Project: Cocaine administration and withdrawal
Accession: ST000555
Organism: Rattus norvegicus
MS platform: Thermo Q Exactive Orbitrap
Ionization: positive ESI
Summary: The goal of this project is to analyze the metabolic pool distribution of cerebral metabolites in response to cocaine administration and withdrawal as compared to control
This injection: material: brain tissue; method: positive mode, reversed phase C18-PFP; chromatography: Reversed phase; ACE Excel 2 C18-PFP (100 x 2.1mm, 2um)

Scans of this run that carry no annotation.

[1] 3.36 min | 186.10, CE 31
• 110.04 — 98
• 111.08 — 10
• 126.09 — 10
• 139.13 — 14
• 140.15 — 12
• 157.09 — 13
• 167.07 — 100
• 168.17 — 53
• 169.07 — 44
• 170.02 — 12

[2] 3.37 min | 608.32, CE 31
• 353.27 — 2
• 547.25 — 3
• 591.22 — 100

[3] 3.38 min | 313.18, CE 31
• 149.04 — 6
• 204.99 — 16
• 286.19 — 3
• 294.13 — 2
• 295.45 — 8
• 296.18 — 76
• 304.60 — 100

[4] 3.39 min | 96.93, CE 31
• 55.11 — 67
• 59.06 — 4
• 67.09 — 6
• 69.05 — 100
• 79.13 — 30
• 97.26 — 3

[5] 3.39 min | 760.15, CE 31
• 387.21 — 50
• 583.32 — 57
• 584.36 — 18
• 594.09 — 100
• 649.16 — 26
• 658.02 — 32
• 701.41 — 49
• 702.09 — 44
• 742.26 — 24
• 751.14 — 18

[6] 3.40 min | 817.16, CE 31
• 319.15 — 72
• 387.23 — 57
• 447.21 — 32
• 583.32 — 71
• 649.18 — 20
• 696.40 — 22
• 758.66 — 100
• 759.63 — 27
• 799.61 — 43
• 800.31 — 31

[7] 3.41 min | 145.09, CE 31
• 85.09 — 100
• 86.10 — 6
• 99.06 — 3
• 103.11 — 5
• 127.09 — 49

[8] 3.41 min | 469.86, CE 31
• 396.11 — 100
• 397.22 — 21
• 423.11 — 18
• 424.18 — 6
• 451.47 — 7
• 452.14 — 14
• 453.13 — 5

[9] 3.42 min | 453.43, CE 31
• 209.14 — 11
• 210.15 — 5
• 226.22 — 5
• 336.27 — 7
• 435.37 — 100
• 436.44 — 35

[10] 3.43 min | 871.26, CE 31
• 518.00 — 100
• 595.49 — 38
• 645.09 — 48
• 685.10 — 54
• 708.64 — 38
• 753.75 — 68
• 824.52 — 46
• 825.22 — 51
• 846.45 — 88
• 850.59 — 37

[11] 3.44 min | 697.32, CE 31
• 513.25 — 8
• 518.02 — 14
• 595.56 — 14
• 644.91 — 11
• 645.64 — 9
• 656.51 — 8
• 659.61 — 10
• 660.27 — 100
• 665.33 — 21
• 666.07 — 22

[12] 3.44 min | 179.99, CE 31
• 132.11 — 8
• 133.14 — 78
• 134.11 — 100
• 135.09 — 28
• 138.21 — 6
• 151.04 — 11
• 152.11 — 9
• 160.97 — 10
• 162.08 — 16
• 163.07 — 54

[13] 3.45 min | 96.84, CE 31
• 55.15 — 57
• 67.36 — 11
• 69.06 — 100
• 79.27 — 76

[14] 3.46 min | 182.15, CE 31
• 133.11 — 40
• 134.11 — 100
• 135.13 — 43
• 136.18 — 8
• 160.94 — 2
• 162.04 — 3

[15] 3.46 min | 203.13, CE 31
• 156.09 — 24
• 157.46 — 9
• 159.06 — 100
• 160.18 — 4
• 166.87 — 8
• 170.74 — 6
• 175.22 — 6
• 184.43 — 16
• 185.25 — 19
• 186.00 — 6

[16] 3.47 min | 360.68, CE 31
• 218.15 — 27
• 276.29 — 47
• 301.25 — 47
• 302.30 — 30
• 303.27 — 65
• 312.24 — 49
• 313.20 — 100
• 314.23 — 36
• 341.22 — 28
• 342.30 — 56

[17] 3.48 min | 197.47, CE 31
• 124.03 — 100
• 151.12 — 6
• 152.18 — 7
• 165.07 — 8
• 166.14 — 13
• 168.09 — 13
• 170.18 — 6
• 179.06 — 18
• 180.21 — 45
• 181.12 — 79

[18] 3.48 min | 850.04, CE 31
• 631.65 — 24
• 723.62 — 15
• 751.78 — 33
• 752.42 — 48
• 759.87 — 16
• 776.04 — 21
• 785.13 — 100
• 809.44 — 22
• 831.98 — 17
• 837.71 — 28

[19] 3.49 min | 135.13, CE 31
• 89.20 — 100
• 107.09 — 7
• 135.10 — 16

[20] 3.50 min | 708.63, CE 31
• 380.45 — 30
• 559.61 — 9
• 584.62 — 9
• 631.45 — 18
• 632.07 — 26
• 671.86 — 10
• 674.85 — 16
• 691.89 — 9
• 695.17 — 18
• 698.21 — 100

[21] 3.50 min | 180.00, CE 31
• 132.07 — 19
• 133.12 — 100
• 134.09 — 96
• 135.08 — 20
• 161.00 — 5
• 162.09 — 8
• 163.14 — 8

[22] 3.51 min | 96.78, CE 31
• 55.11 — 55
• 58.99 — 4
• 67.19 — 5
• 69.15 — 100
• 79.08 — 95
• 82.14 — 7

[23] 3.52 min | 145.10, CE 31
• 85.11 — 100
• 86.19 — 6
• 99.16 — 2
• 103.09 — 5
• 127.07 — 45

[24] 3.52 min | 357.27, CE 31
• 340.14 — 100
• 340.80 — 4
• 348.61 — 95

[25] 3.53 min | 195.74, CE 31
• 137.13 — 6
• 138.09 — 7
• 151.04 — 8
• 154.16 — 13
• 163.30 — 26
• 163.98 — 100
• 167.18 — 6
• 177.10 — 20
• 178.07 — 30
• 179.05 — 7

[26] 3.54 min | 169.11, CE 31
• 107.12 — 8
• 109.15 — 5
• 123.14 — 12
• 125.11 — 2
• 137.00 — 16
• 140.12 — 3
• 141.13 — 20
• 150.10 — 35
• 151.07 — 100
• 152.10 — 3

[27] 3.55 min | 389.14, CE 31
• 312.33 — 13
• 313.24 — 100
• 314.28 — 5
• 324.22 — 5
• 325.25 — 49
• 326.33 — 4
• 343.22 — 17
• 370.43 — 14
• 371.22 — 83
• 372.24 — 7

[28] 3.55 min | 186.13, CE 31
• 110.07 — 100
• 111.18 — 11
• 123.08 — 11
• 126.08 — 12
• 139.16 — 18
• 140.15 — 11
• 157.10 — 26
• 167.07 — 93
• 168.21 — 52
• 169.07 — 51

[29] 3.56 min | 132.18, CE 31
• 86.12 — 100
• 113.03 — 2

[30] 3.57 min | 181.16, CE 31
• 132.34 — 5
• 133.18 — 62
• 134.11 — 100
• 135.11 — 25
• 148.98 — 10
• 161.97 — 4
• 163.05 — 3
